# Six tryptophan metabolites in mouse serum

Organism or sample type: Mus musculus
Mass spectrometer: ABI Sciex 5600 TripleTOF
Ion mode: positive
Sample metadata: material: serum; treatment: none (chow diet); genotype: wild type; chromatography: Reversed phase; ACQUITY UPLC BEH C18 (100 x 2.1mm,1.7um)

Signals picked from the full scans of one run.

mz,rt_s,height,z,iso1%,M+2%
826.5799,971,9.5e2,-,-,-
522.3564,971,8.6e2,-,-,-
384.3277,971,7.6e2,-,-,-
520.3362,971,7.4e2,-,-,-
799.5231,971,6.0e2,-,-,-
311.2932,974,1.1e3,-,-,-
397.1808,974,5.7e2,-,-,-
780.0997,974,5.6e2,-,-,-
788.5103,974,4.9e2,-,-,-
98.9603,974,3.9e2,-,-,-
399.3082,974,3.5e2,-,-,-
751.5433,976,1.2e3,-,-,-
816.5534,976,1.2e3,-,-,-
878.5354,976,8.6e2,-,-,-
836.6653,976,8.0e2,-,-,-
782.0854,976,7.5e2,-,-,-
60.0436,976,3.9e2,-,-,-
816.6941,979,7.5e2,-,-,-
687.5458,979,5.0e2,-,-,-
401.2651,982,1.9e3,-,-,-
716.5174,982,1.7e3,-,-,-
819.5967,982,1.7e3,-,-,-
243.2090,982,1.1e3,-,-,-
284.0855,982,7.8e2,-,-,-
599.5019,982,5.6e2,-,-,-
443.3330,982,5.5e2,-,-,-
792.7022,984,2.2e3,-,-,-
848.5538,984,1.7e3,-,-,-
410.7609,984,1.1e3,-,-,-
793.7157,984,1.1e3,-,-,-
809.6482,984,9.9e2,-,-,-
769.5537,984,8.6e2,-,-,-
813.0427,984,7.7e2,-,-,-
786.5001,984,6.1e2,-,-,-
464.2775,984,5.6e2,-,-,-
432.7525,984,5.4e2,-,-,-
819.5856,987,1.8e3,-,-,-
398.8403,987,1.4e3,-,-,-
479.3321,987,9.8e2,-,-,-
807.0600,987,8.9e2,-,-,-
810.5262,987,8.6e2,2,98,-
844.5271,987,8.3e2,-,-,-
743.5711,987,8.0e2,-,-,-
768.5436,987,7.1e2,-,-,-
849.6484,987,5.6e2,-,-,-
435.8032,987,3.9e2,-,-,-
336.2769,989,1.4e3,2,49,-
805.0515,989,6.9e2,-,-,-
706.5856,989,6.7e2,-,-,-
361.1673,989,6.6e2,-,-,-
421.2502,989,5.5e2,-,-,-
423.7714,989,5.1e2,-,-,-
480.2754,989,4.5e2,-,-,-
544.3269,989,4.4e2,-,-,-
711.5353,992,1.1e3,-,-,-
871.8811,992,1.1e3,-,-,-
717.5254,992,9.3e2,-,-,-
835.6024,992,8.2e2,-,-,-
184.0724,992,6.7e2,-,-,-
771.6034,995,7.8e2,1,53,-
727.5686,995,7.0e2,-,-,-
425.3031,997,1.4e3,-,-,-
587.8966,997,7.9e2,-,-,-
430.3731,997,7.7e2,-,-,-
762.5126,997,7.2e2,-,-,-
824.5826,997,6.3e2,-,-,-
880.4707,997,4.5e2,-,-,-
812.7706,997,4.3e2,-,-,-
774.5349,1000,2.1e3,-,-,-
372.3093,1000,2.0e3,-,-,-
596.8823,1000,1.7e3,2,86,-
816.5760,1000,1.6e3,-,-,-
686.4358,1000,1.3e3,-,-,-
799.5310,1000,8.8e2,2,102,-
788.5294,1000,8.6e2,-,-,-
762.5779,1000,8.3e2,-,-,-
706.5908,1000,8.0e2,-,-,-
206.1042,1000,7.8e2,-,-,-
823.5433,1000,7.6e2,-,-,-
776.5181,1000,7.6e2,-,-,-
584.8846,1000,7.0e2,2,98,-
420.2498,1000,6.9e2,-,-,-
399.3407,1000,4.0e2,-,-,-
639.4944,1000,4.0e2,-,-,-
806.0564,1002,1.1e3,-,-,-
848.6527,1002,9.3e2,-,-,-
812.0330,1002,8.3e2,-,-,-
608.3873,1002,7.7e2,-,-,-
583.3241,1002,6.4e2,-,-,-
816.6843,1002,5.3e2,-,-,-
852.5945,1002,5.2e2,-,-,-
469.3635,1002,5.0e2,-,-,-
718.5823,1005,8.1e2,-,-,-
849.5689,1005,5.8e2,-,-,-
743.5314,1005,5.2e2,-,-,-
737.5467,1005,5.1e2,-,-,-
763.5153,1005,5.0e2,-,-,-
622.3968,1005,4.0e2,-,-,-
353.2983,1005,3.8e2,-,-,-
835.5946,1008,1.1e3,-,-,-
531.3827,1008,9.5e2,-,-,-
774.5437,1008,8.6e2,-,-,-
762.4998,1008,7.2e2,-,-,-
411.7693,1008,6.4e2,-,-,-
818.0580,1008,5.6e2,-,-,-
808.0738,1008,4.8e2,-,-,-
825.0403,1008,3.6e2,2,156,-
546.3525,1008,3.2e2,-,-,-
493.3844,1008,3.1e2,-,-,-
487.3584,1010,1.7e3,-,-,-
438.3738,1010,9.9e2,-,-,-
868.5281,1010,8.7e2,-,-,-
407.8457,1010,8.5e2,-,-,-
394.3504,1010,6.9e2,-,-,-
411.2624,1010,6.6e2,-,-,-
803.5985,1010,5.3e2,-,-,-
228.1952,1010,4.6e2,-,-,-
695.3053,1010,3.7e2,-,-,-
504.3419,1013,7.7e2,-,-,-
309.1287,1013,7.0e2,-,-,-
422.3820,1013,6.2e2,-,-,-
824.5753,1013,4.8e2,-,-,-
399.2587,1013,4.6e2,-,-,-
839.6308,1013,3.7e2,-,-,-
336.3243,1015,1.5e3,1,29,-
385.3327,1015,8.3e2,-,-,-
526.4275,1015,7.6e2,-,-,-
824.0361,1015,7.5e2,-,-,-
432.7522,1015,6.4e2,-,-,-
431.7495,1015,5.0e2,-,-,-
407.7480,1015,4.1e2,-,-,-
423.2610,1015,3.8e2,-,-,-
359.3121,1018,8.3e2,-,-,-
482.4005,1018,8.2e2,1,41,-
708.5108,1018,7.0e2,1,69,-
83.9960,1018,6.8e2,-,-,-
421.2525,1018,4.0e2,2,82,-
84.9938,1018,2.8e2,-,-,-
676.4495,1021,6.6e2,-,-,-
377.3232,1021,6.4e2,-,-,-
361.1640,1021,4.6e2,-,-,-
98.9604,1021,3.7e2,-,-,-
367.3362,1023,4.3e2,-,-,-
256.2619,1026,2.1e3,-,-,-
816.6971,1028,1.4e3,-,-,-
891.8093,1028,1.3e3,-,-,-
343.6834,1028,9.2e2,-,-,-
796.7535,1028,6.3e2,-,-,-
865.5255,1031,2.1e3,-,-,-
836.6084,1031,2.1e3,-,-,-
367.1936,1031,1.9e3,-,-,-
838.6236,1031,1.9e3,-,-,-
841.5695,1031,1.6e3,-,-,-
816.8191,1031,1.6e3,-,-,-
798.5568,1031,1.6e3,-,-,-
269.2256,1031,1.5e3,-,-,-
763.5008,1031,1.5e3,-,-,-
776.5696,1031,1.4e3,-,-,-
384.3665,1031,1.4e3,-,-,-
738.5042,1031,1.4e3,1,37,-
351.2269,1031,1.4e3,-,-,-
717.5162,1031,1.2e3,-,-,-
838.5562,1031,9.8e2,-,-,-
840.6370,1031,9.7e2,-,-,-
841.3299,1031,9.7e2,-,-,-
382.1606,1031,9.2e2,-,-,-
729.5908,1031,7.5e2,-,-,-
721.5855,1031,7.5e2,-,-,-
600.5079,1031,5.5e2,-,-,-
163.1480,1031,5.3e2,-,-,-
774.6350,1031,4.6e2,-,-,-
817.5771,1033,2.1e3,-,-,-
868.5274,1033,1.9e3,-,-,-
721.5742,1033,1.9e3,-,-,-
762.5085,1033,1.8e3,-,-,-
749.5252,1033,1.6e3,-,-,-
407.3440,1033,1.5e3,-,-,-
786.5086,1033,1.5e3,-,-,-
752.5128,1033,1.5e3,-,-,-
343.2847,1033,1.5e3,-,-,-
824.6484,1033,1.5e3,-,-,-
355.0684,1033,1.3e3,-,-,-
385.3381,1033,9.3e2,-,-,-
335.1222,1033,7.1e2,-,-,-
876.5911,1033,6.5e2,-,-,-
796.5274,1033,6.2e2,-,-,-
788.5479,1036,2.0e3,-,-,-
837.6113,1036,2.0e3,-,-,-
800.5736,1036,1.8e3,-,-,-
799.5679,1036,1.8e3,-,-,-
817.5651,1036,1.7e3,-,-,-
892.8699,1036,1.7e3,-,-,-
717.5816,1036,1.6e3,-,-,-
906.5648,1036,1.6e3,-,-,-
773.5909,1036,1.3e3,-,-,-
793.5503,1036,1.2e3,-,-,-
789.5624,1036,1.1e3,-,-,-
868.6927,1036,1.1e3,-,-,-
806.0218,1036,9.5e2,-,-,-
321.3140,1036,9.0e2,-,-,-
